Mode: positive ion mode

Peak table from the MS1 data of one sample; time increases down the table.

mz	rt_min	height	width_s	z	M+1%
258.130	0.66	2.2e3	2	-	-
282.119	0.67	1.3e4	3	1	13
150.076	0.67	4.4e3	4	-	-
277.032	0.67	2.3e3	10	-	-
405.209	0.68	1.1e4	3	1	17
320.945	0.68	4.2e3	5	-	-
288.965	0.68	3.8e3	3	-	-
250.025	0.68	6.5e3	3	-	-
280.092	0.68	3.1e3	3	-	-
315.049	0.68	3.0e3	3	-	-
121.991	0.68	3.0e3	3	-	-
158.153	0.68	3.0e3	4	-	-
100.024	0.68	2.8e3	4	-	-
356.072	0.68	2.5e3	3	-	-
181.025	0.68	2.3e3	3	-	-
464.027	0.68	2.3e3	3	-	-
338.046	0.68	2.2e3	3	-	-
135.031	0.68	2.2e3	3	-	-
273.041	0.69	1.8e4	2	-	-
227.035	0.69	1.4e4	4	1	8
232.013	0.69	1.1e4	4	-	-
320.030	0.69	9.1e3	3	-	-
257.063	0.69	8.2e3	3	-	-
167.996	0.69	7.6e3	3	-	-
297.039	0.69	7.4e3	3	-	-
209.023	0.69	5.9e3	3	-	-
84.044	0.69	5.8e3	4	-	-
229.976	0.69	5.4e3	4	-	-
366.036	0.69	4.9e3	3	1	21
223.032	0.69	4.8e3	3	-	-
297.954	0.69	4.7e3	2	-	-
278.020	0.69	4.0e3	2	-	-
239.050	0.69	3.4e3	3	-	-
510.012	0.69	3.4e3	3	-	-
403.982	0.69	3.3e3	3	1	23
325.006	0.69	3.2e3	4	-	-
269.529	0.69	3.0e3	2	-	-
91.017	0.69	2.7e3	4	-	-
455.949	0.69	2.7e3	3	-	-
395.008	0.69	2.6e3	2	-	-
370.052	0.69	2.5e3	4	-	-
338.040	0.69	2.3e3	2	-	-
265.973	0.69	2.2e3	4	-	-
426.081	0.69	2.2e3	2	-	-
296.030	0.70	5.3e3	4	-	-
290.030	0.70	4.6e3	4	-	-
198.024	0.70	3.9e3	3	-	-
125.517	0.70	3.9e3	3	-	-
487.020	0.70	3.9e3	2	-	-
163.017	0.70	2.9e3	3	-	-
306.993	0.70	2.4e3	4	-	-
252.968	0.70	2.4e3	3	-	-
327.067	0.70	2.3e3	3	-	-
241.156	0.70	8.6e3	4	-	-
218.980	0.74	3.1e3	4	-	-
262.057	0.74	3.0e3	5	-	-
112.978	0.75	3.2e3	11	-	-
239.966	0.75	2.7e3	5	-	-
110.008	0.76	1.6e4	109	-	-
165.044	0.76	2.9e3	3	-	-
236.070	0.77	1.3e4	7	-	-
255.000	0.77	4.7e3	5	-	-
147.989	0.77	2.7e3	14	-	-
112.007	0.77	2.6e3	77	-	-
204.045	0.78	3.0e3	2	-	-
206.048	0.81	9.3e3	5	-	-
239.969	0.81	2.4e3	3	-	-
412.982	0.82	6.6e3	5	-	-
152.056	0.83	1.8e4	8	-	-
245.083	0.83	3.8e3	8	-	-
171.534	0.83	1.4e4	6	-	-
181.025	0.83	8.7e3	4	-	-
210.019	0.83	5.2e3	5	-	-
397.004	0.83	3.9e3	6	-	-
364.065	0.83	3.6e3	8	-	-
213.510	0.83	3.2e3	6	-	-
315.050	0.83	2.3e3	6	-	-
222.516	0.83	2.2e3	6	-	-
347.038	0.84	6.2e3	6	-	-
262.063	0.84	6.1e3	5	1	20
405.057	0.84	4.0e3	5	-	-
399.004	0.84	2.5e3	6	-	-
345.004	0.84	2.1e3	6	-	-
162.530	0.84	9.0e3	6	2	13
346.018	0.84	7.9e3	6	-	-
388.067	0.84	5.4e3	6	-	-
380.997	0.84	4.8e3	4	-	-
258.130	0.84	4.6e3	16	-	-
192.007	0.84	4.3e3	5	-	-
180.540	0.84	4.1e3	5	-	-
573.099	0.84	3.2e3	3	1	24
277.032	0.84	2.2e3	2	-	-
313.052	0.85	1.3e4	6	1	20
264.051	0.85	5.2e3	4	-	-
196.986	0.85	4.0e3	6	-	-
251.084	0.85	4.6e3	5	-	-
464.095	0.86	4.8e3	3	1	18
280.095	0.86	2.7e3	12	-	-
91.054	0.87	9.6e3	4	1	10
283.024	0.87	7.1e3	6	-	-
121.064	0.87	2.8e3	4	-	-
401.102	0.87	2.6e3	3	-	-
95.049	0.88	1.2e4	5	1	7
204.061	0.88	4.6e3	3	-	-
349.983	0.88	4.6e3	2	1	19
317.997	0.88	4.5e3	4	1	19
301.076	0.88	2.8e3	8	-	-
241.979	0.88	2.3e3	10	-	-
241.156	0.88	3.7e3	5	1	19
250.080	0.89	3.0e3	11	-	-
189.007	0.92	8.0e3	3	-	-
360.026	0.92	7.3e3	5	1	14
419.060	0.92	4.6e3	6	1	17
304.066	0.92	3.7e3	6	-	-
275.094	0.92	2.9e3	3	-	-
216.053	0.93	1.2e4	3	-	-
322.076	0.93	9.9e3	5	1	16
132.102	0.93	9.2e3	3	1	9
344.058	0.93	7.9e3	5	1	15
279.096	0.93	6.6e3	5	-	-
180.516	0.93	3.3e3	5	-	-
275.090	0.93	3.0e3	3	-	-
300.006	0.93	3.0e3	3	-	-
233.046	0.93	2.2e3	3	-	-
86.096	0.93	7.6e3	3	1	7
189.521	0.93	3.4e3	5	-	-
378.033	0.93	2.5e3	7	-	-
248.149	0.95	1.7e4	7	1	14
173.000	0.96	3.9e3	61	-	-
258.133	0.97	3.6e3	4	-	-
231.910	0.97	3.3e3	3	-	-
236.070	0.97	1.8e4	3	-	-
239.969	0.97	3.1e3	5	-	-
218.974	0.97	2.6e3	2	-	-
255.000	0.98	3.9e3	3	-	-
274.965	0.98	3.6e3	18	-	-
263.928	0.98	2.2e3	16	-	-
279.092	1.00	6.4e3	8	-	-
86.096	1.01	1.5e4	3	1	6
300.006	1.01	7.0e3	4	-	-
301.143	1.01	4.7e3	2	-	-
268.020	1.01	2.9e3	3	-	-
275.090	1.01	8.6e3	3	-	-
234.065	1.01	6.1e3	3	-	-
359.042	1.01	5.7e3	4	-	-
347.146	1.01	5.6e3	2	-	-
229.087	1.01	4.4e3	3	-	-
200.076	1.01	4.4e3	3	-	-
319.153	1.01	4.1e3	3	-	-
327.054	1.01	3.9e3	4	-	-
360.180	1.01	2.8e3	3	-	-
259.114	1.01	2.8e3	3	-	-
238.036	1.01	2.5e3	4	-	-
399.112	1.01	2.4e3	3	-	-
341.034	1.01	2.3e3	4	-	-
198.941	1.02	1.4e4	1	-	-
188.920	1.02	1.3e4	4	-	-
318.878	1.02	1.1e4	2	-	-
77.039	1.02	1.1e4	2	-	-
100.114	1.02	8.0e3	2	-	-
368.844	1.02	6.0e3	3	-	-
428.000	1.02	3.2e3	3	-	-
101.950	1.02	3.1e3	59	-	-
168.028	1.02	2.3e3	1	-	-
318.019	1.03	3.8e3	4	-	-
170.066	1.04	3.0e3	6	-	-
385.129	1.05	1.2e4	6	-	-
241.156	1.06	3.7e3	14	1	22
159.968	1.07	1.5e4	94	-	-
271.920	1.08	2.4e3	3	-	-
239.966	1.09	3.7e3	9	-	-
167.549	1.09	2.2e3	21	-	-
279.096	1.09	5.7e3	5	-	-
189.008	1.10	3.2e3	3	-	-
357.074	1.12	3.3e3	3	-	-
216.086	1.12	2.5e3	8	-	-
220.169	1.12	2.2e3	4	-	-
261.898	1.12	2.2e3	62	-	-
220.023	1.14	1.1e4	26	-	-
289.926	1.14	6.7e3	71	-	-
239.969	1.14	3.8e3	3	-	-
274.968	1.14	4.7e3	3	-	-
218.977	1.16	2.8e3	15	-	-
282.907	1.16	2.8e3	3	1	23
320.990	1.17	5.0e3	6	-	-
220.166	1.17	2.4e3	2	-	-
283.041	1.17	3.5e3	5	-	-
159.074	1.17	2.3e3	5	-	-
220.026	1.18	1.1e4	8	-	-
184.004	1.18	4.0e3	42	-	-
176.038	1.18	3.0e3	4	-	-
175.049	1.18	1.1e4	5	-	-
276.143	1.18	9.8e3	4	-	-
294.155	1.18	2.9e3	5	1	18
282.903	1.18	2.7e3	3	-	-
236.989	1.19	2.9e3	6	-	-
139.990	1.19	3.7e3	3	-	-
158.961	1.22	5.8e3	28	-	-
216.089	1.24	2.6e3	2	-	-
282.907	1.24	2.6e3	4	-	-
